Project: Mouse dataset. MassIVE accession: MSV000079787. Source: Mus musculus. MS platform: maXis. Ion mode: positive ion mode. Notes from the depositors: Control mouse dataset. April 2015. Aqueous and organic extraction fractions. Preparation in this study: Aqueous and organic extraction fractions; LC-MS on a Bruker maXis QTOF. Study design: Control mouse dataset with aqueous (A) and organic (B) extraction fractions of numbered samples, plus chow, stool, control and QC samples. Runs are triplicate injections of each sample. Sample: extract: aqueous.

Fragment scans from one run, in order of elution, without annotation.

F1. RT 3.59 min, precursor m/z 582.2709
MZ 104.0511 INT 19 / MZ 110.0720 INT 16 / MZ 120.0794 INT 17 / MZ 129.1015 INT 30 / MZ 136.0762 INT 27 / MZ 155.0838 INT 18 / MZ 169.1325 INT 22 / MZ 183.1510 INT 21 / MZ 197.1273 INT 32 / MZ 201.1248 INT 17 / MZ 212.1024 INT 19 / MZ 215.1421 INT 20 / MZ 251.1133 INT 20 / MZ 269.1214 INT 56 / MZ 304.1581 INT 17 / MZ 351.2032 INT 19 / MZ 435.1979 INT 24 / MZ 436.2060 INT 27 / MZ 464.2890 INT 19 / MZ 466.2617 INT 25 / MZ 467.2690 INT 16 / MZ 582.2686 INT 100

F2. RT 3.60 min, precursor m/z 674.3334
MZ 129.1028 INT 64 / MZ 143.1161 INT 43 / MZ 183.1493 INT 44 / MZ 187.0709 INT 53 / MZ 201.1242 INT 93 / MZ 203.1028 INT 100 / MZ 212.1013 INT 47 / MZ 229.1225 INT 50 / MZ 231.0943 INT 45 / MZ 240.1343 INT 65 / MZ 241.1152 INT 38 / MZ 244.0904 INT 93 / MZ 258.1087 INT 39 / MZ 286.1385 INT 61 / MZ 315.1304 INT 67 / MZ 343.1601 INT 54 / MZ 444.2071 INT 37 / MZ 456.2067 INT 42 / MZ 464.7185 INT 39 / MZ 472.2003 INT 82 / MZ 507.7668 INT 48 / MZ 515.2444 INT 45

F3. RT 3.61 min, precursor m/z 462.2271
MZ 102.0552 INT 19 / MZ 110.0703 INT 10 / MZ 119.0480 INT 10 / MZ 120.0803 INT 22 / MZ 129.0634 INT 10 / MZ 129.1017 INT 53 / MZ 130.0501 INT 10 / MZ 132.1008 INT 24 / MZ 136.0754 INT 100 / MZ 137.0784 INT 12 / MZ 173.0944 INT 16 / MZ 186.1223 INT 25 / MZ 195.1111 INT 13 / MZ 197.1263 INT 23 / MZ 201.0880 INT 16 / MZ 238.1182 INT 11 / MZ 239.1501 INT 17 / MZ 243.1328 INT 22 / MZ 247.1455 INT 10 / MZ 257.1606 INT 10 / MZ 344.1203 INT 10 / MZ 386.2005 INT 15

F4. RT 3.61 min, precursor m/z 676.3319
MZ 119.0795 INT 27 / MZ 129.1023 INT 100 / MZ 159.0752 INT 30 / MZ 181.0935 INT 31 / MZ 183.1470 INT 28 / MZ 185.0914 INT 31 / MZ 187.0726 INT 27 / MZ 201.1226 INT 29 / MZ 203.1028 INT 59 / MZ 213.0846 INT 28 / MZ 216.0941 INT 27 / MZ 216.1314 INT 32 / MZ 217.0795 INT 36 / MZ 231.0990 INT 59 / MZ 241.0826 INT 35 / MZ 313.1852 INT 35 / MZ 343.1594 INT 32 / MZ 416.1945 INT 38 / MZ 456.2134 INT 33 / MZ 464.7261 INT 35 / MZ 543.2488 INT 27 / MZ 601.2977 INT 33

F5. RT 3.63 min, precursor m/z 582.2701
MZ 104.0546 INT 11 / MZ 110.0705 INT 27 / MZ 120.0790 INT 20 / MZ 129.1036 INT 17 / MZ 136.0756 INT 29 / MZ 169.1308 INT 12 / MZ 183.1490 INT 14 / MZ 185.1659 INT 16 / MZ 215.1373 INT 12 / MZ 251.1120 INT 19 / MZ 252.1171 INT 11 / MZ 269.1240 INT 52 / MZ 270.1246 INT 14 / MZ 286.1482 INT 22 / MZ 351.2044 INT 15 / MZ 369.2141 INT 12 / MZ 436.2007 INT 11 / MZ 439.1825 INT 10 / MZ 453.2209 INT 16 / MZ 467.2706 INT 14 / MZ 579.3487 INT 10 / MZ 582.2673 INT 100

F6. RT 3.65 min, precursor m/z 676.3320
MZ 102.0543 INT 38 / MZ 129.1017 INT 90 / MZ 130.1034 INT 38 / MZ 136.0742 INT 44 / MZ 157.0941 INT 43 / MZ 185.0915 INT 33 / MZ 187.0700 INT 41 / MZ 201.1229 INT 48 / MZ 203.1023 INT 100 / MZ 217.0819 INT 35 / MZ 222.1251 INT 33 / MZ 230.1132 INT 39 / MZ 231.0961 INT 91 / MZ 240.1340 INT 64 / MZ 244.0937 INT 46 / MZ 258.1066 INT 42 / MZ 313.1866 INT 39 / MZ 371.1900 INT 34 / MZ 424.2157 INT 34 / MZ 543.2711 INT 33 / MZ 673.8411 INT 32 / MZ 674.3421 INT 37

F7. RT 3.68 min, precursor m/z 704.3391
MZ 101.0689 INT 17 / MZ 102.0548 INT 14 / MZ 114.0542 INT 17 / MZ 129.1020 INT 100 / MZ 130.1047 INT 18 / MZ 136.0732 INT 34 / MZ 201.1246 INT 22 / MZ 203.0714 INT 15 / MZ 216.0978 INT 21 / MZ 226.1146 INT 18 / MZ 229.1168 INT 22 / MZ 239.1492 INT 15 / MZ 240.1343 INT 36 / MZ 241.1356 INT 16 / MZ 242.1508 INT 18 / MZ 299.1702 INT 14 / MZ 314.1778 INT 15 / MZ 318.0897 INT 21 / MZ 423.2261 INT 19 / MZ 505.2260 INT 19 / MZ 702.3388 INT 15 / MZ 704.3409 INT 43

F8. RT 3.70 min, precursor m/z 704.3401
MZ 110.0707 INT 19 / MZ 114.0517 INT 24 / MZ 120.0800 INT 32 / MZ 129.1023 INT 100 / MZ 136.0732 INT 48 / MZ 201.1199 INT 31 / MZ 215.1363 INT 21 / MZ 216.0943 INT 24 / MZ 226.1194 INT 27 / MZ 228.1336 INT 20 / MZ 239.1555 INT 26 / MZ 240.1327 INT 47 / MZ 242.1142 INT 25 / MZ 243.1090 INT 18 / MZ 277.1508 INT 19 / MZ 314.1821 INT 18 / MZ 357.1830 INT 20 / MZ 423.2278 INT 23 / MZ 427.2332 INT 19 / MZ 555.2825 INT 23 / MZ 556.2751 INT 20 / MZ 704.3436 INT 92

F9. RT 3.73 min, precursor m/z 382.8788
MZ 110.0709 INT 77 / MZ 112.0881 INT 15 / MZ 120.0808 INT 39 / MZ 129.1010 INT 21 / MZ 136.0748 INT 13 / MZ 185.1049 INT 12 / MZ 199.1071 INT 18 / MZ 211.1519 INT 17 / MZ 215.1384 INT 34 / MZ 221.1029 INT 26 / MZ 227.1034 INT 13 / MZ 228.1803 INT 13 / MZ 235.1190 INT 12 / MZ 249.0978 INT 12 / MZ 253.1653 INT 100 / MZ 254.1666 INT 16 / MZ 267.1080 INT 15 / MZ 270.1919 INT 54 / MZ 299.2203 INT 26 / MZ 327.2130 INT 12 / MZ 341.2647 INT 20 / MZ 369.2577 INT 11

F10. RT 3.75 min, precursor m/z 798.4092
MZ 129.1006 INT 16 / MZ 169.0598 INT 10 / MZ 187.1096 INT 11 / MZ 242.1507 INT 11 / MZ 244.1294 INT 12 / MZ 323.2034 INT 14 / MZ 327.1660 INT 11 / MZ 448.2564 INT 12 / MZ 525.2884 INT 21 / MZ 525.7811 INT 10 / MZ 526.2831 INT 10 / MZ 573.8159 INT 100 / MZ 574.3155 INT 66 / MZ 574.8177 INT 13 / MZ 614.3496 INT 13 / MZ 658.8320 INT 11 / MZ 663.8365 INT 11 / MZ 672.3300 INT 10 / MZ 699.3735 INT 39 / MZ 700.3777 INT 22 / MZ 749.8542 INT 13 / MZ 798.4083 INT 68

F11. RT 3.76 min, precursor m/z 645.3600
MZ 129.1027 INT 42 / MZ 143.1170 INT 26 / MZ 147.0739 INT 29 / MZ 157.0943 INT 42 / MZ 157.1327 INT 25 / MZ 171.1136 INT 34 / MZ 201.1217 INT 46 / MZ 229.1188 INT 100 / MZ 244.1271 INT 40 / MZ 245.1283 INT 25 / MZ 270.1804 INT 62 / MZ 286.1399 INT 64 / MZ 287.1383 INT 25 / MZ 326.1722 INT 41 / MZ 385.2085 INT 83 / MZ 386.2144 INT 28 / MZ 399.2259 INT 64 / MZ 416.2477 INT 26 / MZ 456.2435 INT 53 / MZ 470.2959 INT 36 / MZ 498.2885 INT 37 / MZ 645.3505 INT 27

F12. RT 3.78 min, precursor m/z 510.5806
MZ 110.0704 INT 47 / MZ 120.0798 INT 32 / MZ 129.1014 INT 31 / MZ 130.0641 INT 20 / MZ 136.0753 INT 100 / MZ 137.0775 INT 20 / MZ 158.0914 INT 23 / MZ 159.0900 INT 23 / MZ 173.0913 INT 28 / MZ 175.1186 INT 47 / MZ 195.0858 INT 20 / MZ 201.0858 INT 25 / MZ 212.1021 INT 19 / MZ 215.1375 INT 19 / MZ 227.1013 INT 19 / MZ 252.1146 INT 24 / MZ 287.1353 INT 23 / MZ 304.1592 INT 23 / MZ 380.1658 INT 18 / MZ 417.2402 INT 29 / MZ 488.2818 INT 44 / MZ 489.2829 INT 18
